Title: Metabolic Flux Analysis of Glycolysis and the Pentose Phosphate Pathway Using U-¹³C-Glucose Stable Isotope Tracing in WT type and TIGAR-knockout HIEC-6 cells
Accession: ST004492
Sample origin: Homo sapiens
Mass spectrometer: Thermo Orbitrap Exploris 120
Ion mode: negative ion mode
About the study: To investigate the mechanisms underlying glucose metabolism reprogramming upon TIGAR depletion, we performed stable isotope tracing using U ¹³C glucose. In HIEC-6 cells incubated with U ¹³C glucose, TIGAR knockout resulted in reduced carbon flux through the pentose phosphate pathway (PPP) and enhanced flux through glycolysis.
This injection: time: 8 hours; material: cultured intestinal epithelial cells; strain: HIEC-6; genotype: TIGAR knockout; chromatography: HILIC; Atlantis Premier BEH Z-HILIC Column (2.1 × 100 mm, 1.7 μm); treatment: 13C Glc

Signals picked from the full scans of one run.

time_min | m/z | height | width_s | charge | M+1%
4.08 | 202.0788 | 1.2e7 | 11 | 1 | 15
4.08 | 70.3376 | 1.0e7 | 4 | - | -
4.08 | 553.0371 | 9.7e6 | 9 | - | -
4.08 | 717.0434 | 9.6e6 | 10 | 1 | 20
4.08 | 79.4492 | 8.7e6 | 2 | - | -
4.08 | 362.9817 | 3.7e6 | 6 | - | -
4.08 | 963.0527 | 2.7e6 | 5 | - | -
4.08 | 608.9908 | 2.6e6 | 5 | - | -
4.08 | 444.9846 | 2.1e6 | 4 | - | -
4.08 | 1043.0500 | 6.4e6 | 8 | - | -
4.08 | 1002.5505 | 2.5e6 | 8 | 2 | 67
4.08 | 526.9875 | 2.3e6 | 6 | - | -
4.09 | 961.5486 | 2.0e6 | 6 | - | -
4.09 | 141.0169 | 3.7e8 | 4 | 1 | 4
4.09 | 305.0231 | 2.9e8 | 11 | - | -
4.09 | 223.0200 | 1.3e8 | 3 | - | -
4.09 | 797.0414 | 7.3e7 | 9 | 1 | 23
4.09 | 634.0386 | 3.5e7 | 10 | 1 | 28
4.09 | 388.0295 | 3.1e7 | 10 | - | -
4.09 | 88.5607 | 3.7e6 | 9 | - | -
4.09 | 715.0383 | 1.7e8 | 9 | 1 | 21
4.09 | 552.0357 | 3.7e7 | 10 | - | -
4.09 | 961.0471 | 2.5e7 | 8 | 1 | 28
4.09 | 880.0477 | 1.0e7 | 9 | - | -
4.09 | 1002.0485 | 4.6e6 | 4 | - | -
4.09 | 225.0242 | 2.0e6 | 11 | - | -
4.09 | 97.6723 | 1.8e6 | 8 | - | -
4.10 | 200.0539 | 5.0e6 | 1 | - | -
4.10 | 1044.0532 | 2.4e6 | 6 | - | -
4.11 | 223.0200 | 1.3e8 | 6 | 1 | 7
4.11 | 881.0496 | 3.1e6 | 8 | - | -
4.12 | 70.3376 | 9.3e6 | 1 | - | -
4.12 | 774.0754 | 6.6e6 | 3 | - | -
4.12 | 920.0456 | 2.2e6 | 3 | 2 | 56
4.12 | 305.0346 | 2.0e6 | 8 | - | -
4.12 | 118.0510 | 3.5e7 | 3 | 1 | 4
4.12 | 200.0540 | 2.6e7 | 3 | 1 | 7
4.12 | 528.0663 | 1.1e7 | 3 | 1 | 19
4.12 | 259.0911 | 9.5e6 | 2 | 1 | 15
4.12 | 692.0723 | 8.9e6 | 3 | 1 | 22
